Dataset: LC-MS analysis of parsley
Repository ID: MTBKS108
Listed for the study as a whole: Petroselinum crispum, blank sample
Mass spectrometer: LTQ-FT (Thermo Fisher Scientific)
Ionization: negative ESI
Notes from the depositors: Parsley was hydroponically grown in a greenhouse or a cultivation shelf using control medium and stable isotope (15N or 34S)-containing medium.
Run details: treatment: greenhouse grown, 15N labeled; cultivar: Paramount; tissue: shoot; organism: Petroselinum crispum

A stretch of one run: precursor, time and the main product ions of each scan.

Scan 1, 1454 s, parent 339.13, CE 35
strong (>30%): 207.05 293.14
medium (5-30%): 161.06 249.04 279.13 295.22 297.19
weak (<5%): 291.29 309.03

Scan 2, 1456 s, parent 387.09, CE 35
strong (>30%): 153.06 197.08 225.00 267.07 341.04
medium (5-30%): 123.00 138.01 327.13

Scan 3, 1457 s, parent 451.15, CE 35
strong (>30%): 195.04 243.03
medium (5-30%): 295.16 404.79 433.09
weak (<5%): 333.09

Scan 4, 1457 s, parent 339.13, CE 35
strong (>30%): 207.08 293.15
medium (5-30%): 160.99 279.08 294.99 297.17 321.04
weak (<5%): 117.18 119.03 249.04

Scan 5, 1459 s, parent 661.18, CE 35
strong (>30%): 471.15 585.25 629.27 643.11
medium (5-30%): 411.28 453.27 513.25 567.23 601.23 619.21

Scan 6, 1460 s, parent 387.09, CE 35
strong (>30%): 153.04 197.06 225.05 267.00 341.12
medium (5-30%): 123.01 138.09 327.13 369.19
weak (<5%): 182.09

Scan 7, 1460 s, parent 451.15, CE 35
strong (>30%): 195.07 243.00
medium (5-30%): 180.01 207.08 313.13 363.18 404.91 407.22 433.22

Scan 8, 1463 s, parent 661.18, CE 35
strong (>30%): 471.25 585.24 629.21
medium (5-30%): 453.20 495.13 513.17 567.29 601.19 619.25 643.11

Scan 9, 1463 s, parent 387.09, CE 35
strong (>30%): 152.94 197.03 225.11 267.05 341.21
medium (5-30%): 122.99 138.08 195.00

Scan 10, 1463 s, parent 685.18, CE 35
strong (>30%): 667.18
medium (5-30%): 521.22 581.14 625.18
weak (<5%): 345.23 539.14

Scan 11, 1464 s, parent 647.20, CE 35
strong (>30%): 587.27 605.32 615.09
medium (5-30%): 265.20 379.09 397.19 415.34 471.29 568.89 629.18

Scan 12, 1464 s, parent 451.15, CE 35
strong (>30%): 195.15 243.08
medium (5-30%): 295.22 333.01 367.22 379.20 404.99 406.98 421.05 433.14

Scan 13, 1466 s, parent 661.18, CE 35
strong (>30%): 471.23 585.26 629.23
medium (5-30%): 453.27 495.21 513.16 567.19 601.19 619.23 643.23

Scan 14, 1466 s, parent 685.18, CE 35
strong (>30%): 667.06
medium (5-30%): 303.05 321.02 345.13 521.24 539.00 581.24 625.30

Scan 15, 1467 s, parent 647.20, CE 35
strong (>30%): 587.19 605.34 615.15
medium (5-30%): 265.00 397.11 415.19 471.19 499.50 585.25 629.15

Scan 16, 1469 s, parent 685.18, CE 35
strong (>30%): 667.18
medium (5-30%): 303.04 320.97 521.09 539.11 581.18 666.57
weak (<5%): 345.06

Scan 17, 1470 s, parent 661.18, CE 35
strong (>30%): 472.32 586.25 630.24 644.23
medium (5-30%): 471.23 513.24 514.20 602.32 620.23 629.17

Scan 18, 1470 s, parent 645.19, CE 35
strong (>30%): 587.30 605.26 615.29
medium (5-30%): 265.14 283.26 379.21 415.16 529.23 573.27 629.27

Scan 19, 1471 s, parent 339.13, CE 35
strong (>30%): 207.03 293.22
medium (5-30%): 161.07 247.21 249.13 279.13 295.14 297.12 321.03
weak (<5%): 100.95

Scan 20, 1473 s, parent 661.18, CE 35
strong (>30%): 471.27 472.28 586.11 629.31 630.18 644.25
medium (5-30%): 514.22 568.38 602.30 620.08

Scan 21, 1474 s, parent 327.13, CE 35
strong (>30%): 281.20
medium (5-30%): 283.01

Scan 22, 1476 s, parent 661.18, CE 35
strong (>30%): 471.13 472.31 586.36 629.17 630.23
medium (5-30%): 514.30 568.31 585.26 620.31 644.25

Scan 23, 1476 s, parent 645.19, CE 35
strong (>30%): 513.21 585.14
medium (5-30%): 453.11 567.28 603.24
weak (<5%): 535.14

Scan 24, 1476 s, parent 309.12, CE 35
strong (>30%): 129.12 147.04 257.07 275.19 291.12
medium (5-30%): 113.03 119.05 160.85 189.32 263.04

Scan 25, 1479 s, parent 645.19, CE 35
strong (>30%): 513.25 585.24
medium (5-30%): 381.08 435.21 453.19 471.19 567.18 603.21
weak (<5%): 613.27

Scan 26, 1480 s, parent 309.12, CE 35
strong (>30%): 129.07 147.04 257.15 275.19 291.11
medium (5-30%): 100.99 113.06 161.13 263.07 264.99

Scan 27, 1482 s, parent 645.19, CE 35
strong (>30%): 585.23
medium (5-30%): 453.27 513.15 567.22 603.29

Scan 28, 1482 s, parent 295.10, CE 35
strong (>30%): 179.01 224.96 251.08
medium (5-30%): 100.84 119.00 160.97 181.06 237.14 249.06 277.15

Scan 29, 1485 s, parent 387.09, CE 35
strong (>30%): 152.97 197.08 225.03 267.11 341.10
medium (5-30%): 122.96 137.92 327.01
weak (<5%): 163.18 297.07

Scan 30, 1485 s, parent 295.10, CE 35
strong (>30%): 179.07 181.10 225.12 237.06 251.13
medium (5-30%): 118.98 133.12 143.12 160.93 277.11

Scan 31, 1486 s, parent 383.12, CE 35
strong (>30%): 341.18
medium (5-30%): 323.15

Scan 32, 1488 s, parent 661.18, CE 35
strong (>30%): 471.18 585.28 629.32
medium (5-30%): 453.15 495.29 513.31 567.20 601.22 619.27 643.25

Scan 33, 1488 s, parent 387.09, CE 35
strong (>30%): 152.99 196.98 225.08 267.10 341.16
medium (5-30%): 123.00 138.07 326.96

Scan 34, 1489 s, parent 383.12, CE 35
strong (>30%): 323.17 341.08
medium (5-30%): 263.17 338.89
weak (<5%): 322.54

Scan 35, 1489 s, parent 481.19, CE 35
strong (>30%): 325.11 435.11 463.11
medium (5-30%): 273.16 295.24 299.12 337.27 363.08 394.90 451.50

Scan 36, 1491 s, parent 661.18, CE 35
strong (>30%): 471.28 585.32 629.23
medium (5-30%): 411.17 453.19 513.20 567.28 601.20 619.31 643.28

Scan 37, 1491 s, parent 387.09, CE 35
strong (>30%): 152.98 197.08 225.08 341.18
medium (5-30%): 122.80 138.08 163.07 181.92 267.03 327.02

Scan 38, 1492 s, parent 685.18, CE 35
strong (>30%): 667.06
medium (5-30%): 303.20 344.97 362.90 521.22 539.16 581.20 625.24

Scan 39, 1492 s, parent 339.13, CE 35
strong (>30%): 207.13 293.19
medium (5-30%): 161.01 279.22 295.16 297.08 321.12

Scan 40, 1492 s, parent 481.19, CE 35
strong (>30%): 325.17 437.21 451.34 463.40
medium (5-30%): 298.93 307.03 333.01 351.42 435.19 462.79

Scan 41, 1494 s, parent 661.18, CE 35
strong (>30%): 471.20 585.17 629.17 643.23
medium (5-30%): 453.11 495.12 513.23 567.31 601.34 619.27

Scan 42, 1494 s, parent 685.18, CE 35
strong (>30%): 667.09
medium (5-30%): 303.05 321.05 345.10 521.04 539.10 581.16 625.21
weak (<5%): 362.97

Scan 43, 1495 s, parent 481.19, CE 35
strong (>30%): 325.11 330.90 345.16 349.24 359.19 363.08 383.10 395.01 399.55 451.24

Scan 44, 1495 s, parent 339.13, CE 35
strong (>30%): 207.09 293.08
medium (5-30%): 161.01 279.20 295.08 297.18
weak (<5%): 321.23

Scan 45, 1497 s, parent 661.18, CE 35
strong (>30%): 471.17 472.15 585.26 586.28 629.28 630.27 644.23
medium (5-30%): 513.15 514.23 643.24

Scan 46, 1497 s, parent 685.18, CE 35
strong (>30%): 667.10
medium (5-30%): 344.95 363.25 521.11 539.08 581.10 625.19
weak (<5%): 609.26

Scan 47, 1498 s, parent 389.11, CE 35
strong (>30%): 227.10 343.17 371.08
medium (5-30%): 119.02 143.17 208.83 267.67 269.25 297.20 345.05

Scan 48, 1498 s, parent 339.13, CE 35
strong (>30%): 207.16
medium (5-30%): 161.02 279.07 293.13 297.27 321.14

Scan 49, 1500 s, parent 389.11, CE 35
strong (>30%): 138.99 343.11 371.04
medium (5-30%): 113.02 118.95 130.86 226.60 249.11 285.32 345.19

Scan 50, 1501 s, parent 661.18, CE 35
strong (>30%): 471.19 472.25 586.19 629.13 630.24 644.22
medium (5-30%): 513.01 514.28 585.16 643.12

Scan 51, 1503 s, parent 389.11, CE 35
strong (>30%): 138.95 343.15
medium (5-30%): 113.06 118.99 130.95 208.94 227.02 248.95 345.23 371.05

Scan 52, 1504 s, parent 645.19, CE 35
strong (>30%): 513.28 585.23
medium (5-30%): 453.25 567.23
weak (<5%): 613.00

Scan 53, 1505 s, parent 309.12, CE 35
strong (>30%): 129.06 147.08 187.11 256.97 275.12 291.05
medium (5-30%): 100.99 119.02 160.99 249.21

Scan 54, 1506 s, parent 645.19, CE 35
strong (>30%): 513.23 567.28 585.29
medium (5-30%): 381.10 453.11 552.94 603.29

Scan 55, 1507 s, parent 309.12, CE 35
strong (>30%): 129.06 147.08 187.11 257.02 275.03 291.14
medium (5-30%): 101.05 118.94 160.91 249.07

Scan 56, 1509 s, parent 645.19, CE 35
strong (>30%): 513.13 567.21 585.29
medium (5-30%): 453.16 603.00

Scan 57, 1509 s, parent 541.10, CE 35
strong (>30%): 411.12 457.24 475.19 507.15 523.06
medium (5-30%): 257.08 345.17 377.15 489.09 495.02

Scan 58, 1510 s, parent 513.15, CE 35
strong (>30%): 453.18
medium (5-30%): 321.14 381.03 435.23 469.06 471.24
weak (<5%): 188.96 206.90 331.27

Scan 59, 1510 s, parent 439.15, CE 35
strong (>30%): 175.00 215.02 263.15 335.31 379.24 393.02 405.15 421.04
medium (5-30%): 323.21 333.04

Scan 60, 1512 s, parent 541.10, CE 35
strong (>30%): 345.16 377.05 411.14 457.28 475.25 489.14 507.15 523.03
medium (5-30%): 257.12 387.27

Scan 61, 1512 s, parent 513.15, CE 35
strong (>30%): 453.26
medium (5-30%): 321.06 381.15 435.14 471.19
weak (<5%): 495.17

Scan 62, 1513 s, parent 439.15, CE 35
strong (>30%): 309.05 403.26 421.12
medium (5-30%): 321.15 323.28 337.25 379.18 393.15 395.03 405.03

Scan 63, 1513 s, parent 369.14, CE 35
strong (>30%): 237.16 249.16
medium (5-30%): 160.93 253.19 293.13 323.19 325.27
weak (<5%): 233.14 257.13 309.19

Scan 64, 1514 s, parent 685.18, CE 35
strong (>30%): 582.04 626.27 667.41 668.17
medium (5-30%): 345.21 479.09 521.22 522.16 540.13 625.24

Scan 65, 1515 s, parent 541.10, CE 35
strong (>30%): 376.90 411.17 457.19 475.17 507.23 523.14
medium (5-30%): 345.05 387.22 489.36 495.24

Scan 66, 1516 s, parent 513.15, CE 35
strong (>30%): 453.12
medium (5-30%): 321.07 380.93 435.16 467.08 471.20
weak (<5%): 189.08 249.10

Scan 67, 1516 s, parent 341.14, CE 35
strong (>30%): 295.19
medium (5-30%): 179.01

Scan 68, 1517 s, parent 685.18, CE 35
strong (>30%): 625.20 626.19 667.29 668.20
medium (5-30%): 303.16 345.10 521.20 522.04 581.59 582.28

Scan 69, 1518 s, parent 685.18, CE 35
strong (>30%): 625.11 667.19
medium (5-30%): 303.04 321.06 345.13 521.19 539.06 581.08

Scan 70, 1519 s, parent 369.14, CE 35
strong (>30%): 237.12
medium (5-30%): 161.11 233.15 249.10 293.17

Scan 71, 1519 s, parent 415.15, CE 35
strong (>30%): 369.24

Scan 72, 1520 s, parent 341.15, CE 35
strong (>30%): 295.19
medium (5-30%): 179.06

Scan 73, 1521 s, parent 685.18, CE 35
strong (>30%): 625.25 667.12
medium (5-30%): 303.12 321.14 345.12 363.12 479.10 521.20 539.14 581.17

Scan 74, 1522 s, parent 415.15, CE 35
strong (>30%): 369.13

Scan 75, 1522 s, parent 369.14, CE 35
strong (>30%): 237.05
medium (5-30%): 161.05 233.16 249.03 293.12

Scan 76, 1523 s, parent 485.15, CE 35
strong (>30%): 369.25
medium (5-30%): 449.28
weak (<5%): 393.18 441.14

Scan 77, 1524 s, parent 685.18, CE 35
strong (>30%): 625.12 667.10
medium (5-30%): 303.02 321.01 345.11 521.14 539.12 581.25
weak (<5%): 363.02

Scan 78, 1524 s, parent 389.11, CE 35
strong (>30%): 113.08 118.93 130.96 142.96 227.07
medium (5-30%): 209.00 317.07 342.25 343.28 345.16

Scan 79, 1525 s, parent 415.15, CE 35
strong (>30%): 369.18
weak (<5%): 299.12

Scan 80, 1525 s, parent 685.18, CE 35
strong (>30%): 626.21 667.08 668.18
medium (5-30%): 363.06 521.15 522.25 539.04 581.15 582.25 625.21

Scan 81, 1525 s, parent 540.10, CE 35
strong (>30%): 456.22 474.25 506.15 522.19
medium (5-30%): 344.19 376.17 386.14 410.16 438.16 488.08

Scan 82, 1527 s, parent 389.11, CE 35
strong (>30%): 112.93 118.96 142.99 208.90 227.10 273.16
medium (5-30%): 130.90 148.88 297.05 343.25

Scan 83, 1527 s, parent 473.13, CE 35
strong (>30%): 455.23
medium (5-30%): 279.08 427.13 437.25
weak (<5%): 157.01 174.98 375.30 393.13

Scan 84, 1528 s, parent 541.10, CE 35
strong (>30%): 345.15 377.10 411.07 457.17 475.21 507.08 523.10
medium (5-30%): 476.25 489.17 524.12

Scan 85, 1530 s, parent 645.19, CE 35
strong (>30%): 513.21 585.23
medium (5-30%): 453.19 567.25 603.24

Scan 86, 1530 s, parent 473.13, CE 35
strong (>30%): 455.12
medium (5-30%): 279.18 437.21
weak (<5%): 156.98 174.99

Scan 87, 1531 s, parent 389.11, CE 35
strong (>30%): 112.93 118.99 142.97 227.08 343.24
medium (5-30%): 130.97 149.03 208.88 345.20 371.25

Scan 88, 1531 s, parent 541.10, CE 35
strong (>30%): 377.18 411.06 457.14 475.18 507.05 523.09
medium (5-30%): 345.19 476.29 489.15 524.07

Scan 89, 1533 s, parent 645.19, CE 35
strong (>30%): 513.24 585.20
medium (5-30%): 453.22 567.29 603.16
weak (<5%): 381.19

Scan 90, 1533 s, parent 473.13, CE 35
strong (>30%): 455.19
medium (5-30%): 279.13 375.18 393.15 413.18 427.24 437.25

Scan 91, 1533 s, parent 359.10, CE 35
strong (>30%): 118.92 179.08 197.08
medium (5-30%): 113.01 131.01 134.91 312.98 341.07
weak (<5%): 143.11

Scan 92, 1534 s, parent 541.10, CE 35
strong (>30%): 377.11 457.15 475.13 507.14 523.13 524.14
medium (5-30%): 345.17 411.11 476.23 489.10

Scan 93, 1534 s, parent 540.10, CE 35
strong (>30%): 376.11 456.17 474.24 506.08 522.18
medium (5-30%): 344.21 386.26 410.17 473.49 488.16

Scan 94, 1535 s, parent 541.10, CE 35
strong (>30%): 377.09 411.19 457.13 475.15 507.19 523.20
medium (5-30%): 345.14 474.14 489.22 522.26

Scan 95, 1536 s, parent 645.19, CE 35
strong (>30%): 585.22
medium (5-30%): 453.21 513.26 567.19 603.31
weak (<5%): 435.25

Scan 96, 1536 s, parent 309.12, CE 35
strong (>30%): 147.02
medium (5-30%): 101.00 112.95 118.94 129.04 161.08 257.19 263.06 275.15 291.03

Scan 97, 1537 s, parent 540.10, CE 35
strong (>30%): 376.06 456.20 474.24 506.17 522.21
medium (5-30%): 344.19 386.05 410.07 488.19 521.33

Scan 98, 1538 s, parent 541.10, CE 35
strong (>30%): 345.24 377.15 411.16 457.14 475.32 507.17 523.10
medium (5-30%): 474.28 489.07 522.14

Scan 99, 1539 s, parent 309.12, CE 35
strong (>30%): 147.04
medium (5-30%): 100.97 112.91 118.91 128.96 160.93 257.10 263.10 275.11 291.16

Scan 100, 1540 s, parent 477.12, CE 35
strong (>30%): 156.92 217.15 277.06 309.21 337.12 417.14 459.25
medium (5-30%): 175.05 319.22 429.22

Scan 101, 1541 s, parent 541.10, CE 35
strong (>30%): 345.21 377.23 411.13 457.17 475.19 507.24 523.14
medium (5-30%): 387.22 474.43 489.15

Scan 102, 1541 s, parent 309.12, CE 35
strong (>30%): 146.98
medium (5-30%): 101.06 113.00 129.05 161.00 257.17 263.02 275.07 291.16
weak (<5%): 118.98

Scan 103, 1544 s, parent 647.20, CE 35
strong (>30%): 586.32 587.24 605.26 615.15
medium (5-30%): 265.09 283.17 379.23 397.24 415.15 573.20

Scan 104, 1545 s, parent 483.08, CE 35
strong (>30%): 361.15 373.22 405.09 417.18 439.26
medium (5-30%): 198.93 287.19 353.16 438.65 464.99

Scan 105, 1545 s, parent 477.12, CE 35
strong (>30%): 277.10 337.21 459.16
medium (5-30%): 156.89 217.03 287.15 301.05 309.10 319.10 415.00

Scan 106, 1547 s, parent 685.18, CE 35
strong (>30%): 667.14
medium (5-30%): 303.12 521.10 539.12 581.23 625.23
weak (<5%): 321.08

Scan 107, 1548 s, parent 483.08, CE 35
strong (>30%): 373.27 417.17 439.07
medium (5-30%): 199.11 287.10 327.30 353.14 361.17 405.13 465.09

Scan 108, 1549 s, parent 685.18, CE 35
strong (>30%): 667.16
medium (5-30%): 321.03 521.20 539.10 581.17 625.24
weak (<5%): 303.12

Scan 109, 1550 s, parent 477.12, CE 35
strong (>30%): 156.99 277.08 337.20 459.13
medium (5-30%): 175.06 301.22 309.18 319.09 417.18 430.88

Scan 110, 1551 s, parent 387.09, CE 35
strong (>30%): 152.97 197.13 225.10 267.12
medium (5-30%): 122.91 138.06 341.20

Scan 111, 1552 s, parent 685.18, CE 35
strong (>30%): 667.13
medium (5-30%): 303.11 321.06 344.97 521.11 539.15 581.22
weak (<5%): 625.22

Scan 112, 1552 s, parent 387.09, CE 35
strong (>30%): 153.10 197.05 225.01 267.02
medium (5-30%): 123.04 138.06 341.11
weak (<5%): 327.03

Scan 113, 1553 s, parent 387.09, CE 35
strong (>30%): 112.95 153.11 225.05 226.08 227.10
medium (5-30%): 119.03 143.01 154.06 267.89 345.31

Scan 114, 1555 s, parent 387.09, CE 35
strong (>30%): 152.97 197.06 225.03 267.08
medium (5-30%): 123.05 138.09 327.13 341.22

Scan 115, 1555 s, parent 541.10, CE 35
strong (>30%): 377.11 457.15 475.22 507.10 523.10
medium (5-30%): 345.17 387.13 411.14 476.25 489.15

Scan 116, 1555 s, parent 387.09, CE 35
strong (>30%): 119.01 153.15 225.17 226.12 227.15
medium (5-30%): 113.05 143.08 154.12 197.05 198.18

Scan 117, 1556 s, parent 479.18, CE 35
strong (>30%): 363.14 433.30 461.13
medium (5-30%): 179.07 195.10 316.97 345.15 359.10 389.02 434.93

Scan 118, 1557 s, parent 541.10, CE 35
strong (>30%): 377.11 411.10 457.18 475.16 507.20 523.10
medium (5-30%): 345.10 387.24 476.25 489.08
